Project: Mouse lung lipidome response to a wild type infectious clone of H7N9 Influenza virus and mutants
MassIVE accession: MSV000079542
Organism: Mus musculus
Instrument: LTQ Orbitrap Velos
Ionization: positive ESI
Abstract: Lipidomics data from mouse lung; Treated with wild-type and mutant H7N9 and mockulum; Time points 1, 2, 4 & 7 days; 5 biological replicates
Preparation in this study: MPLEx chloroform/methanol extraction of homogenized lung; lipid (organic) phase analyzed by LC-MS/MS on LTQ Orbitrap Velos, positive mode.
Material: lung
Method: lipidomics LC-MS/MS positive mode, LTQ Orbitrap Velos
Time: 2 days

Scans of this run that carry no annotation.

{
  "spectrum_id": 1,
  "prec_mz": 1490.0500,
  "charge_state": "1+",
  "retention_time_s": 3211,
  "data": {"706.651": 13,"720.784": 2,"732.606": 83,"733.665": 1,"746.763": 13,"758.624": 100,"759.520": 2,"772.655": 15,"784.752": 13,"798.648": 2,"817.622": 1,"915.673": 4,"941.745": 6,"1431.090": 4}
}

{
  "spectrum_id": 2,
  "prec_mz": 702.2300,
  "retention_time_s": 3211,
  "data": {"108.928": 5,"184.073": 100,"325.771": 5,"331.779": 5,"355.069": 6,"357.065": 11,"597.743": 6}
}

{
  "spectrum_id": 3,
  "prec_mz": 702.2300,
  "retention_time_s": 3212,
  "data": {"184.029": 15,"223.103": 26,"355.035": 28,"356.187": 17,"357.077": 32,"371.094": 73,"372.139": 45,"373.113": 86,"431.184": 22,"445.131": 44,"446.106": 35,"447.152": 100,"521.227": 18,"684.734": 19}
}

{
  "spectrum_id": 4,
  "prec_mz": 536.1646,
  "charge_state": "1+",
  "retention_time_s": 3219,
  "data": {"147.066": 5,"149.045": 57,"167.055": 12,"221.084": 13,"223.063": 11,"225.043": 4,"239.095": 6,"281.051": 81,"299.062": 100,"326.966": 7,"341.018": 11,"344.976": 22,"359.029": 16,"415.037": 48}
}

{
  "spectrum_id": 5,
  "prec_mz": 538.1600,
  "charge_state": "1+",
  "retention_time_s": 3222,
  "data": {"149.045": 100,"150.044": 14,"151.042": 28,"167.055": 23,"221.084": 14,"281.051": 61,"282.052": 28,"283.048": 69,"299.062": 75,"300.062": 34,"301.059": 86,"344.976": 19,"346.974": 45,"417.035": 15}
}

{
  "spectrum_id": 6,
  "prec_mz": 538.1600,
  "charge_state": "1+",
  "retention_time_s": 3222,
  "data": {"281.031": 10,"282.042": 5,"283.036": 13,"504.289": 3,"505.133": 39,"505.783": 2,"520.311": 8,"521.135": 100,"521.757": 4}
}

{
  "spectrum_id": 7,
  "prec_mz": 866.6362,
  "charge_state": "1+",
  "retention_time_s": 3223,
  "data": {"183.968": 4,"504.381": 3,"528.371": 3,"562.159": 4,"610.391": 5,"681.647": 100,"714.413": 4,"725.680": 3,"779.656": 3,"781.606": 3,"806.621": 6,"807.588": 9,"808.673": 11,"848.693": 30}
}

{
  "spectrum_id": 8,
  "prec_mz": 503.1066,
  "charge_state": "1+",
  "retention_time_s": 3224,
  "data": {"147.065": 8,"149.045": 100,"167.055": 18,"221.084": 21,"239.094": 8,"264.269": 4,"281.051": 60,"299.062": 71,"326.966": 11,"341.017": 12,"344.976": 39,"359.028": 18,"362.275": 1,"415.036": 36}
}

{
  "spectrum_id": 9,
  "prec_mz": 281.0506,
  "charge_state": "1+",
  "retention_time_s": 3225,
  "data": {"123.102": 9,"147.140": 7,"148.937": 9,"163.149": 8,"169.152": 8,"207.189": 14,"211.193": 9,"217.261": 8,"221.187": 50,"235.263": 13,"245.311": 11,"253.206": 11,"263.275": 100,"281.049": 36}
}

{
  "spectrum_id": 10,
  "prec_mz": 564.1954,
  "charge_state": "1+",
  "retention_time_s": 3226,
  "data": {"184.051": 12,"239.247": 20,"346.211": 13,"423.316": 17,"424.094": 11,"445.132": 51,"476.095": 33,"501.463": 12,"503.137": 13,"519.277": 57,"534.503": 19,"545.513": 34,"546.464": 100,"547.367": 41}
}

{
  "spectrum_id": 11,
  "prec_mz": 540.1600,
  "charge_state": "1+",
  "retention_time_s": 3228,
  "data": {"149.045": 66,"151.042": 44,"282.051": 23,"283.048": 75,"284.049": 26,"285.046": 31,"299.062": 25,"300.062": 26,"301.059": 100,"302.060": 34,"303.056": 38,"346.974": 21,"417.034": 22,"419.033": 52}
}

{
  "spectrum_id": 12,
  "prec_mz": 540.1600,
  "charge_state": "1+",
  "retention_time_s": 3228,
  "data": {"281.032": 2,"282.013": 2,"283.018": 10,"284.092": 4,"285.036": 5,"506.157": 2,"507.133": 36,"522.257": 6,"523.158": 100,"523.948": 2}
}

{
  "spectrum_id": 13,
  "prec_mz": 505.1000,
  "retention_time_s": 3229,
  "data": {"149.045": 100,"151.042": 28,"167.055": 15,"221.083": 12,"281.051": 29,"283.048": 46,"299.062": 43,"300.062": 15,"301.058": 54,"343.015": 18,"344.975": 17,"346.973": 32,"361.025": 18,"417.035": 73}
}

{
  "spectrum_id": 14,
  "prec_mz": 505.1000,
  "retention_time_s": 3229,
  "data": {"221.110": 13,"223.080": 8,"281.040": 78,"282.014": 35,"283.005": 100,"283.784": 5,"301.103": 5,"341.096": 7,"342.075": 5,"343.006": 21,"415.197": 5,"416.061": 10,"417.045": 49,"489.134": 4}
}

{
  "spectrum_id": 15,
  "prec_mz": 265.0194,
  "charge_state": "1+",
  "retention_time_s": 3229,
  "data": {"119.063": 10,"123.136": 8,"149.040": 14,"151.173": 14,"155.085": 8,"177.121": 27,"189.171": 8,"193.220": 9,"205.132": 14,"209.193": 23,"219.147": 10,"230.109": 12,"246.189": 8,"247.248": 100}
}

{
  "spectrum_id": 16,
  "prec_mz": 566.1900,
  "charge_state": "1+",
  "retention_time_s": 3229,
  "data": {"271.184": 5,"283.237": 5,"311.091": 100,"312.229": 7,"385.200": 12,"402.240": 5,"425.352": 8,"465.871": 5,"503.478": 7,"521.305": 31,"530.502": 8,"547.635": 10,"548.748": 31,"549.532": 8}
}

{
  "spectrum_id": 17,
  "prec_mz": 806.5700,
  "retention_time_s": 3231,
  "data": {"184.066": 17,"623.571": 17,"665.677": 2,"746.638": 4,"747.570": 100,"748.547": 6,"788.551": 2}
}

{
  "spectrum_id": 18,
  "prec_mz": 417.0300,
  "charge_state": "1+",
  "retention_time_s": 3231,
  "data": {"116.100": 3,"199.844": 3,"308.088": 3,"326.961": 7,"327.969": 5,"328.963": 28,"335.750": 2,"344.975": 20,"345.978": 12,"346.974": 100,"365.989": 3,"400.909": 3,"401.002": 5,"417.035": 50}
}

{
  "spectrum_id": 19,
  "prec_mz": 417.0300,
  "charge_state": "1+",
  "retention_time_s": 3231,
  "data": {"161.193": 3,"197.187": 3,"297.330": 2,"305.226": 2,"327.041": 27,"328.020": 15,"329.012": 100,"330.053": 11,"347.168": 3,"354.283": 4,"371.359": 3,"372.263": 3,"399.387": 8,"401.082": 7}
}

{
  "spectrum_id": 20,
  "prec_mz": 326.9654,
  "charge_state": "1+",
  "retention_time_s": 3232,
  "data": {"98.984": 2,"296.916": 1,"311.940": 2,"326.965": 100}
}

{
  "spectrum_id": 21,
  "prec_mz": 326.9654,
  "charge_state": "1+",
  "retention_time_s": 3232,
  "data": {"95.133": 3,"163.092": 3,"174.969": 6,"212.051": 3,"250.951": 100,"251.965": 3,"253.281": 3,"267.045": 6,"271.271": 4,"282.173": 3,"290.244": 3,"291.161": 5,"308.127": 9,"309.249": 15}
}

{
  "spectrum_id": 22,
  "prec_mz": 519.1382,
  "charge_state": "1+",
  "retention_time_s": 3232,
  "data": {"147.066": 7,"149.045": 80,"167.055": 16,"221.084": 14,"223.063": 6,"225.043": 10,"239.095": 5,"281.051": 82,"283.030": 6,"299.062": 100,"326.966": 8,"341.017": 6,"344.976": 35,"359.027": 8}
}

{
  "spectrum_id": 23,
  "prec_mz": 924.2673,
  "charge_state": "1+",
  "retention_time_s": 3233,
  "data": {"281.066": 29,"300.040": 26,"318.330": 18,"325.011": 17,"341.143": 21,"355.099": 43,"429.035": 49,"478.330": 33,"552.647": 17,"608.304": 17,"625.531": 21,"684.331": 17,"889.188": 100,"906.754": 50}
}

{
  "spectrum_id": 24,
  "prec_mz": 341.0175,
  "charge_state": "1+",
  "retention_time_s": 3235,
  "data": {"91.057": 1,"324.986": 35,"326.964": 1,"341.018": 100}
}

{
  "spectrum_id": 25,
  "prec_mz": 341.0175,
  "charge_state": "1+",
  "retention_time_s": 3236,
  "data": {"187.025": 5,"280.224": 5,"281.255": 21,"285.242": 5,"295.322": 13,"299.180": 9,"305.222": 12,"322.307": 18,"323.276": 39,"324.333": 8,"325.021": 100,"325.992": 83,"326.850": 6,"341.015": 84}
}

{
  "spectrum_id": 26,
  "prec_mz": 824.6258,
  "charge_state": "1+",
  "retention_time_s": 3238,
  "data": {"183.992": 60,"185.073": 9,"526.311": 2,"627.655": 14,"639.627": 9,"641.616": 3,"683.726": 6,"701.495": 4,"742.695": 2,"764.786": 10,"765.621": 25,"766.622": 100,"806.617": 35,"807.744": 5}
}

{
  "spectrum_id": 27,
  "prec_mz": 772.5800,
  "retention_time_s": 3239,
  "data": {"183.986": 100,"388.256": 1,"630.586": 2,"631.605": 6,"648.652": 2,"649.571": 2,"712.717": 1,"713.517": 4,"728.533": 11,"729.519": 18,"754.639": 1}
}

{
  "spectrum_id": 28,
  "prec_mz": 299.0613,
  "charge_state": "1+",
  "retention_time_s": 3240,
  "data": {"140.159": 7,"146.116": 10,"159.084": 9,"183.061": 8,"199.071": 15,"239.236": 26,"241.235": 13,"253.169": 19,"256.087": 11,"263.201": 17,"281.119": 100,"282.194": 30,"283.227": 25,"297.203": 7}
}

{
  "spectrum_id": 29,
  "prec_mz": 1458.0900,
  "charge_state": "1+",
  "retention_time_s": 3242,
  "data": {"180.974": 6,"184.073": 100,"326.960": 6,"338.778": 6,"352.899": 6,"592.464": 6,"608.423": 7,"645.907": 6,"665.204": 6,"740.331": 6,"1297.031": 30,"1299.080": 10,"1392.006": 7,"1435.133": 6}
}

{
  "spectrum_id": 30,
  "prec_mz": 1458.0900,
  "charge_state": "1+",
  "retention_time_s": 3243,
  "data": {"692.661": 100,"716.698": 27,"720.610": 7,"723.762": 9,"735.698": 10,"736.699": 18,"737.654": 15,"749.653": 7,"766.708": 73,"767.586": 6,"780.628": 15,"919.624": 6,"949.947": 15,"1399.168": 19}
}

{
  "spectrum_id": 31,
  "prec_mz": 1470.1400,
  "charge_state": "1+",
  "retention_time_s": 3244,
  "data": {"734.698": 59,"735.651": 100,"736.610": 56,"737.682": 1,"748.688": 8,"749.648": 16,"750.663": 9,"820.736": 1,"917.713": 3,"918.703": 6,"919.676": 5,"1411.180": 6}
}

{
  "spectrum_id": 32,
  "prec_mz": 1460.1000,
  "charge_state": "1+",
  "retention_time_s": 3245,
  "data": {"666.668": 11,"692.474": 56,"693.780": 37,"694.742": 9,"718.631": 50,"726.900": 17,"742.739": 12,"744.710": 22,"766.745": 17,"767.758": 27,"768.721": 100,"901.687": 12,"908.617": 14,"1277.226": 10}
}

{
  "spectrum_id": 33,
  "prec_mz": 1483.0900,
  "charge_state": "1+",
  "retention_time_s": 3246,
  "data": {"716.628": 22,"717.604": 25,"734.637": 36,"735.651": 67,"736.625": 71,"737.653": 27,"746.716": 27,"747.637": 65,"748.614": 100,"749.658": 73,"763.709": 10,"766.672": 26,"767.692": 24,"1424.185": 16}
}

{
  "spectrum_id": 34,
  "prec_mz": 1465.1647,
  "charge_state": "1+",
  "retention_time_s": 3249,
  "data": {"713.729": 2,"731.646": 59,"732.655": 2,"733.981": 3,"734.606": 71,"735.508": 2,"745.673": 3,"748.590": 9,"837.800": 2,"914.750": 2,"917.641": 100,"918.671": 3,"1406.245": 2}
}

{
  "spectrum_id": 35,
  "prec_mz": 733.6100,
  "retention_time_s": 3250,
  "data": {"122.144": 6,"141.968": 5,"184.073": 100,"185.077": 15,"212.171": 5,"221.161": 6,"277.908": 5,"315.672": 5,"317.251": 5,"419.010": 6,"430.033": 5,"692.813": 5,"715.666": 5,"720.783": 5}
}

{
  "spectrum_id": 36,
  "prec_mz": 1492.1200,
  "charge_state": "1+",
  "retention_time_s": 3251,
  "data": {"574.582": 2,"698.622": 2,"734.609": 83,"735.561": 2,"748.612": 12,"749.701": 2,"756.559": 9,"757.593": 17,"758.603": 100,"759.588": 3,"772.657": 14,"917.634": 5,"941.675": 6,"1433.151": 6}
}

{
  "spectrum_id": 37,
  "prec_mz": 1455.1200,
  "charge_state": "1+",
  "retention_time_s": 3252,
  "data": {"718.656": 13,"719.720": 37,"720.630": 96,"721.678": 84,"733.666": 7,"734.625": 100,"735.622": 95,"736.569": 28,"737.658": 14,"748.704": 6,"749.761": 9,"904.738": 5,"918.759": 13,"1396.158": 13}
}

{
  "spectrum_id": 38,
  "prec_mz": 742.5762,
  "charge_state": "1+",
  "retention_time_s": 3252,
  "data": {"184.026": 100,"480.349": 3,"502.357": 10,"601.540": 97,"602.549": 2,"682.547": 2,"683.473": 3}
}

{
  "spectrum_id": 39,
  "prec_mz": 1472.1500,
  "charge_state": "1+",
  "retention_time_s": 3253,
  "data": {"98.984": 1,"104.107": 1,"125.000": 4,"184.073": 100,"185.077": 20,"186.078": 11,"187.081": 1,"198.089": 2,"735.569": 1,"736.578": 2,"737.579": 2}
}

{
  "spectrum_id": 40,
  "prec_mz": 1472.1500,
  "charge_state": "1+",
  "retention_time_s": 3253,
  "data": {"734.627": 23,"735.623": 71,"736.615": 100,"737.622": 65,"738.714": 23,"748.698": 5,"749.659": 12,"750.646": 14,"751.677": 10,"752.686": 4,"919.682": 6,"920.724": 6,"921.688": 4,"1413.204": 8}
}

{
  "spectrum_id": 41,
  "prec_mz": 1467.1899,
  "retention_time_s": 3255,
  "data": {"732.534": 100,"733.702": 67,"734.637": 100,"735.724": 90,"736.716": 18,"746.366": 9,"747.765": 20,"748.750": 4,"749.531": 19,"917.136": 13,"917.782": 13,"918.744": 78,"919.694": 43,"1408.321": 4}
}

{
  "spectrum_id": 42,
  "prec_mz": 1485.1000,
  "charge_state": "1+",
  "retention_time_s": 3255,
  "data": {"718.722": 21,"719.810": 31,"734.772": 70,"735.690": 87,"737.683": 20,"749.693": 61,"750.645": 100,"751.692": 98,"765.963": 29,"767.577": 18,"768.764": 46,"769.656": 26,"1118.057": 18,"1426.264": 17}
}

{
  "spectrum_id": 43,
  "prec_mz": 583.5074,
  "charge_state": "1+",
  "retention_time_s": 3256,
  "data": {"184.039": 6,"201.130": 5,"203.108": 9,"267.245": 6,"269.158": 19,"271.249": 6,"277.250": 8,"279.231": 100,"285.231": 13,"287.087": 7,"425.436": 6,"491.553": 14,"509.579": 10,"565.552": 40}
}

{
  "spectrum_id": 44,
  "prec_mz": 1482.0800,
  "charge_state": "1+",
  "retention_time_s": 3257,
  "data": {"734.610": 42,"735.602": 33,"736.563": 25,"746.634": 20,"747.646": 35,"748.605": 100,"749.660": 8,"750.622": 4,"761.670": 6,"762.664": 9,"917.873": 3,"931.769": 6,"1114.679": 7,"1423.172": 7}
}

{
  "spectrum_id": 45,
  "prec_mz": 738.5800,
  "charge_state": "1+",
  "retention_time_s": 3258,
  "data": {"98.984": 2,"104.107": 1,"125.000": 8,"126.003": 1,"127.004": 3,"184.073": 100,"185.077": 43,"186.078": 47,"187.081": 12,"188.082": 2}
}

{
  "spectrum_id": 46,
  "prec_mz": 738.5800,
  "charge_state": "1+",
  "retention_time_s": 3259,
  "data": {"184.030": 100,"185.053": 51,"186.022": 62,"186.987": 17,"188.139": 2,"498.380": 1,"499.446": 1,"500.537": 2,"597.747": 1,"679.503": 11,"720.580": 1}
}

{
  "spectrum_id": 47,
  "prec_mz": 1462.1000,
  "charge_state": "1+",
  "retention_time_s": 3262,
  "data": {"525.342": 11,"573.594": 7,"704.872": 11,"718.019": 5,"728.592": 11,"731.734": 100,"736.922": 5,"742.846": 16,"745.781": 11,"746.498": 5,"756.712": 24,"914.798": 45,"1403.063": 19,"1444.467": 7}
}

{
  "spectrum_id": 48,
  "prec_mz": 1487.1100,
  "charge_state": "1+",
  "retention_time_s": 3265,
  "data": {"570.670": 8,"573.486": 8,"694.686": 21,"718.867": 7,"734.646": 7,"735.694": 15,"736.749": 8,"751.727": 7,"752.782": 14,"753.672": 47,"756.631": 23,"768.753": 7,"1120.507": 100,"1121.605": 9}
}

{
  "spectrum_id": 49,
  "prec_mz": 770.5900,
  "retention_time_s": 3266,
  "data": {"184.034": 100,"185.016": 26,"186.027": 11,"386.304": 1,"484.440": 1,"587.643": 1,"629.671": 8,"647.627": 2,"711.012": 1,"711.639": 9,"727.617": 20,"752.721": 2}
}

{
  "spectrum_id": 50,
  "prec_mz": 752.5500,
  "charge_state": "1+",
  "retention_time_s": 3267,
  "data": {"93.070": 7,"131.958": 5,"184.073": 100,"185.077": 13,"186.077": 8,"257.908": 5,"267.285": 6,"298.992": 5,"362.275": 11,"387.285": 9,"388.292": 19,"389.294": 16,"513.951": 5,"531.484": 5}
}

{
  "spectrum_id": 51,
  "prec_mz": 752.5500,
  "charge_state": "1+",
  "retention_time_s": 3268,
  "data": {"184.016": 16,"361.278": 13,"362.230": 29,"364.262": 67,"365.254": 89,"366.241": 49,"387.313": 20,"388.309": 43,"389.327": 33,"390.295": 65,"391.294": 100,"392.303": 52,"611.609": 27,"734.603": 84}
}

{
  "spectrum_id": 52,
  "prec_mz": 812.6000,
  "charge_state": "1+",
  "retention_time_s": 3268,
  "data": {"184.012": 100,"185.004": 28,"186.017": 8,"262.081": 4,"528.361": 1,"626.945": 4,"627.589": 85,"628.432": 3,"671.662": 2,"753.557": 6,"794.631": 3}
}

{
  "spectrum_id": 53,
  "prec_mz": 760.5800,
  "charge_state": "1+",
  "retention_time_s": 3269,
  "data": {"184.039": 100,"185.042": 7,"186.083": 2,"496.414": 1,"503.176": 1,"504.298": 2,"505.227": 2,"575.604": 1,"576.543": 1,"577.592": 1,"699.649": 2,"700.563": 12,"701.591": 13}
}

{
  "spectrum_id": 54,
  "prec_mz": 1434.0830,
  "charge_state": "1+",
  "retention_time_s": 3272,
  "data": {"700.609": 9,"734.577": 5,"757.235": 29,"882.615": 100,"883.704": 22,"952.860": 29,"1205.796": 18,"1312.965": 25,"1374.891": 24,"1415.964": 17}
}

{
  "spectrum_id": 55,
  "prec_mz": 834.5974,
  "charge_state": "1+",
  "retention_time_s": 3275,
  "data": {"184.010": 100,"267.968": 5,"355.061": 5,"371.165": 4,"445.112": 4,"506.284": 5,"560.308": 8,"578.369": 4,"649.661": 9,"650.578": 4,"773.745": 8,"774.612": 39,"775.574": 15,"816.552": 9}
}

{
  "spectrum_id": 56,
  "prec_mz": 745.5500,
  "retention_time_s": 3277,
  "data": {"184.024": 100,"185.071": 11,"185.960": 2,"478.418": 7,"479.726": 1,"562.558": 10,"602.643": 3,"603.590": 2,"604.665": 13,"617.502": 1,"686.625": 32,"726.785": 1,"727.752": 2}
}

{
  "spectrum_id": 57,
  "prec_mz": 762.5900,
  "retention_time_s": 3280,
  "data": {"183.970": 100,"184.990": 24,"185.984": 8,"378.270": 8,"385.307": 3,"478.452": 4,"479.399": 2,"579.594": 2,"621.553": 3,"702.547": 1,"703.516": 4,"719.574": 4,"740.784": 1,"744.672": 5}
}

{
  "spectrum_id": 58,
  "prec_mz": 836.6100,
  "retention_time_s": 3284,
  "data": {"183.990": 100,"184.981": 17,"186.054": 3,"355.078": 2,"357.068": 1,"371.042": 2,"429.123": 1,"431.073": 2,"447.127": 3,"525.489": 1,"651.555": 14,"735.642": 2,"776.638": 2,"818.551": 1}
}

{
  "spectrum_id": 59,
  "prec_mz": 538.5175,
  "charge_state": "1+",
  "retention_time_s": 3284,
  "data": {"149.045": 36,"151.041": 7,"167.055": 6,"184.073": 100,"221.083": 6,"281.051": 22,"282.051": 12,"283.048": 27,"299.062": 29,"300.063": 14,"301.058": 37,"346.974": 12,"361.026": 7,"417.035": 23}
}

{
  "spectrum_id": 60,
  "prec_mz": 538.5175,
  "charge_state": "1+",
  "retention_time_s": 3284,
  "data": {"184.007": 12,"281.061": 7,"282.035": 4,"283.009": 8,"504.112": 1,"505.127": 27,"506.188": 3,"520.970": 100,"522.041": 14}
}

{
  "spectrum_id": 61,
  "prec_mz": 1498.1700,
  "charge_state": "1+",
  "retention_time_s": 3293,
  "data": {"98.984": 2,"125.000": 4,"184.073": 100,"185.077": 21,"186.077": 11,"187.081": 1,"198.088": 2,"736.575": 1}
}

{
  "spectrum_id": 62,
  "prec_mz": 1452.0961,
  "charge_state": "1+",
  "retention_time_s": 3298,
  "data": {"692.708": 11,"716.618": 4,"717.670": 13,"718.601": 100,"732.714": 15,"734.651": 62,"735.664": 5,"736.678": 4,"748.585": 15,"760.680": 6,"901.776": 3,"917.703": 6,"918.656": 3,"1393.071": 5}
}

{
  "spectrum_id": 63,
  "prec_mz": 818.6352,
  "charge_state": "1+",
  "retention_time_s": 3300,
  "data": {"183.995": 28,"631.724": 1,"632.618": 1,"633.577": 8,"635.640": 1,"677.570": 54,"678.412": 2,"757.532": 1,"758.623": 19,"759.600": 14,"760.615": 100,"761.584": 3,"774.638": 2,"800.650": 7}
}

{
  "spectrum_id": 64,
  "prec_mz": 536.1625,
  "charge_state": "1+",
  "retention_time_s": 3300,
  "data": {"147.066": 5,"149.045": 65,"167.055": 13,"184.073": 8,"221.084": 14,"223.063": 12,"239.095": 7,"281.051": 85,"299.062": 100,"326.965": 9,"341.018": 11,"344.976": 28,"359.028": 16,"415.036": 40}
}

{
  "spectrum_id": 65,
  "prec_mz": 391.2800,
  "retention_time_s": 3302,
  "data": {"71.094": 12,"113.092": 35,"140.008": 2,"148.995": 91,"167.025": 16,"261.054": 25,"277.712": 1,"279.159": 100,"292.319": 14,"293.317": 26,"294.362": 1,"373.388": 5,"374.360": 1}
}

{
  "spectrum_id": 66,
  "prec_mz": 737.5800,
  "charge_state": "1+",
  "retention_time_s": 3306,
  "data": {"125.000": 3,"184.073": 100,"185.077": 34,"186.078": 27,"187.081": 3}
}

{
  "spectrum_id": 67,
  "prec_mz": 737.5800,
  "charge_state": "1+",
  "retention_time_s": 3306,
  "data": {"184.010": 100,"185.009": 43,"186.024": 34,"187.124": 5,"480.491": 1,"498.481": 1}
}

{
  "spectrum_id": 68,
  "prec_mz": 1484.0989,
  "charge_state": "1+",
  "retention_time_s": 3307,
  "data": {"580.604": 8,"650.657": 7,"734.657": 62,"735.604": 26,"736.689": 6,"748.683": 78,"749.673": 100,"750.666": 99,"752.428": 12,"764.637": 12,"776.698": 7,"917.673": 6,"1232.016": 6,"1438.088": 6}
}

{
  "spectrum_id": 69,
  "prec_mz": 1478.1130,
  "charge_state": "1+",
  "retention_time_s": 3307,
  "data": {"718.599": 30,"732.761": 4,"734.611": 68,"735.536": 6,"736.657": 4,"743.631": 6,"744.617": 100,"748.678": 13,"758.722": 11,"760.638": 20,"774.685": 9,"917.762": 10,"943.808": 3,"1419.220": 8}
}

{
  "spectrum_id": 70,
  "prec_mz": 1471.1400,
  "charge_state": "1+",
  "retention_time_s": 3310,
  "data": {"734.659": 42,"735.654": 100,"736.637": 100,"737.624": 46,"748.717": 7,"749.698": 16,"750.627": 19,"751.607": 5,"821.789": 2,"917.858": 2,"918.763": 7,"919.734": 9,"920.802": 5,"1412.296": 7}
}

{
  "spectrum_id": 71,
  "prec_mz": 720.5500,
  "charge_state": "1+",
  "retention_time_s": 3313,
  "data": {"170.135": 1,"184.037": 35,"184.942": 2,"551.561": 39,"577.560": 10,"578.709": 17,"579.599": 100,"580.469": 3,"596.592": 3,"702.584": 1}
}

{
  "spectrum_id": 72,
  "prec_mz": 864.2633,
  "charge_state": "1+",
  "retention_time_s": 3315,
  "data": {"266.975": 5,"281.073": 13,"341.051": 6,"355.097": 90,"371.136": 21,"429.127": 24,"445.164": 24,"503.141": 27,"519.129": 10,"577.187": 18,"593.249": 5,"782.662": 7,"815.145": 100,"829.269": 26}
}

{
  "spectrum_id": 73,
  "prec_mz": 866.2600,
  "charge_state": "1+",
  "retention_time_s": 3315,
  "data": {"281.129": 9,"355.055": 69,"356.104": 30,"357.067": 50,"372.215": 12,"373.137": 17,"429.128": 20,"503.115": 11,"504.225": 12,"505.055": 12,"579.240": 10,"816.628": 25,"817.268": 100,"831.313": 41}
}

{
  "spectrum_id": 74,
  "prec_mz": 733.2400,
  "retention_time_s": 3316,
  "data": {"141.899": 3,"170.211": 3,"184.073": 100,"185.077": 8,"237.079": 48,"238.079": 27,"239.075": 22,"240.077": 6,"266.284": 3,"319.059": 3,"458.013": 3,"483.956": 3,"593.549": 3,"710.408": 3}
}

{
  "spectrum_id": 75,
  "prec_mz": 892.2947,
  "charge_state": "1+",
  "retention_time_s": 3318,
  "data": {"250.926": 2,"266.910": 8,"281.006": 15,"341.004": 8,"355.015": 100,"371.093": 19,"429.056": 26,"445.087": 28,"503.109": 28,"519.211": 11,"577.086": 12,"593.294": 4,"815.047": 39,"829.209": 18}
}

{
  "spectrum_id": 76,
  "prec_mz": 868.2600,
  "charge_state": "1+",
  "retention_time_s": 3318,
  "data": {"355.128": 30,"356.108": 32,"357.139": 40,"358.169": 15,"359.199": 17,"431.283": 12,"447.213": 15,"448.221": 10,"505.233": 15,"507.204": 10,"817.611": 10,"818.589": 27,"819.249": 100,"833.266": 43}
}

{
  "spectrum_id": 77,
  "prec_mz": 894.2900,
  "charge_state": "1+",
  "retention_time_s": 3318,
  "data": {"355.150": 96,"356.165": 53,"357.162": 59,"371.153": 23,"373.180": 24,"431.208": 21,"445.214": 32,"447.167": 22,"503.192": 22,"504.259": 22,"505.091": 27,"579.203": 22,"817.312": 100,"831.332": 45}
}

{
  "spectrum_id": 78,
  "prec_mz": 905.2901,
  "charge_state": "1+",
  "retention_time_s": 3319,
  "data": {"272.223": 40,"353.185": 51,"566.027": 38,"621.774": 52,"635.491": 76,"660.802": 42,"760.806": 77,"823.660": 45,"828.701": 64,"844.577": 35,"860.556": 100,"861.712": 55,"886.837": 86,"889.295": 36}
}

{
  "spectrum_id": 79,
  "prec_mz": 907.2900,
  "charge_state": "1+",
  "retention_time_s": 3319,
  "data": {"341.063": 34,"342.137": 34,"356.203": 35,"429.200": 68,"430.134": 100,"609.305": 23,"650.519": 19,"651.320": 29,"827.517": 18,"847.709": 66,"849.419": 19,"889.027": 36,"889.853": 45,"891.006": 24}
}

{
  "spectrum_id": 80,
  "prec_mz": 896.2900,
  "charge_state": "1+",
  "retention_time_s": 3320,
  "data": {"283.099": 20,"355.076": 91,"356.118": 45,"357.026": 100,"358.090": 32,"359.145": 20,"371.115": 18,"372.014": 20,"431.158": 16,"447.090": 21,"505.188": 31,"506.230": 17,"819.296": 79,"833.300": 45}
}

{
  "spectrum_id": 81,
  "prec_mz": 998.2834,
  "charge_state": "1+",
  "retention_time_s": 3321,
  "data": {"281.003": 20,"341.024": 14,"355.074": 24,"371.112": 17,"415.021": 5,"429.044": 50,"445.168": 11,"502.301": 4,"503.193": 46,"519.186": 4,"593.074": 5,"741.057": 5,"962.175": 13,"963.271": 100}
}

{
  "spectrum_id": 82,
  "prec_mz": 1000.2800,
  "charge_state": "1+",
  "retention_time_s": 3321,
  "data": {"281.020": 15,"341.034": 10,"355.039": 25,"356.130": 12,"357.047": 13,"370.982": 14,"429.167": 21,"430.111": 13,"431.112": 23,"445.110": 12,"503.153": 24,"505.098": 26,"964.724": 14,"965.369": 100}
}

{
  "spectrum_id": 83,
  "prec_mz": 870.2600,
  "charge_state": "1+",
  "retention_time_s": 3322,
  "data": {"109.105": 6,"148.177": 5,"151.065": 6,"153.939": 5,"181.104": 5,"184.073": 100,"211.191": 5,"325.950": 6,"362.013": 5,"618.792": 5,"792.657": 6}
}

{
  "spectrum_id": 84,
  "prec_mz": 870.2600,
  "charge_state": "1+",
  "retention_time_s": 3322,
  "data": {"355.086": 8,"356.078": 13,"357.070": 31,"358.075": 23,"359.078": 19,"360.099": 8,"373.058": 8,"447.129": 7,"448.205": 8,"449.216": 9,"507.188": 8,"581.206": 8,"821.059": 100,"835.199": 30}
}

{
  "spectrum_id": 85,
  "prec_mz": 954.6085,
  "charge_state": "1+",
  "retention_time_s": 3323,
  "data": {"249.949": 33,"341.199": 40,"504.524": 49,"542.343": 33,"600.312": 33,"655.103": 55,"735.921": 35,"760.660": 68,"791.933": 57,"813.679": 39,"911.644": 36,"923.462": 50,"936.154": 100,"936.830": 90}
}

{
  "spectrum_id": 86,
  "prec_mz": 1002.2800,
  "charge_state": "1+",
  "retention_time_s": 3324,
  "data": {"281.006": 9,"340.954": 11,"357.109": 8,"358.076": 12,"359.072": 11,"373.020": 11,"430.176": 14,"431.159": 14,"432.141": 11,"433.078": 8,"505.148": 10,"506.129": 12,"965.795": 13,"967.186": 100}
}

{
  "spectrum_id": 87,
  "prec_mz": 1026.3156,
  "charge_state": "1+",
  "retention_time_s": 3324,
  "data": {"281.073": 65,"282.134": 35,"341.057": 38,"342.135": 22,"355.152": 78,"356.150": 29,"371.134": 77,"372.130": 48,"429.097": 100,"430.113": 74,"446.179": 33,"503.147": 57,"504.190": 48,"964.327": 82}
}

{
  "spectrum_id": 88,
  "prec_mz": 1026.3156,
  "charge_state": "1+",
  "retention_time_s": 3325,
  "data": {"222.930": 14,"251.112": 9,"265.059": 13,"267.185": 19,"281.112": 45,"341.119": 22,"355.069": 62,"371.177": 34,"427.044": 11,"429.086": 100,"445.178": 41,"503.213": 96,"838.117": 10,"963.178": 40}
}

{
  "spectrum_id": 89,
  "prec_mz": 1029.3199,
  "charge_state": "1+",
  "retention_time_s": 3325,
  "data": {"341.157": 29,"355.118": 47,"356.204": 28,"357.099": 43,"370.868": 27,"372.048": 29,"373.234": 35,"429.267": 55,"430.208": 74,"431.171": 32,"447.204": 26,"503.227": 37,"504.230": 67,"966.215": 100}
}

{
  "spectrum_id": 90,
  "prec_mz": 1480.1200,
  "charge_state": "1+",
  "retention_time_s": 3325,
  "data": {"718.605": 12,"719.689": 12,"720.666": 100,"734.670": 48,"735.586": 18,"736.565": 21,"745.693": 27,"746.639": 54,"748.596": 12,"760.652": 66,"761.750": 12,"762.700": 8,"774.789": 17,"943.666": 16}
}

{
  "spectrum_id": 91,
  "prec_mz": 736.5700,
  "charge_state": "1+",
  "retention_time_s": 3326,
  "data": {"125.000": 3,"184.073": 100,"185.077": 25,"186.078": 11}
}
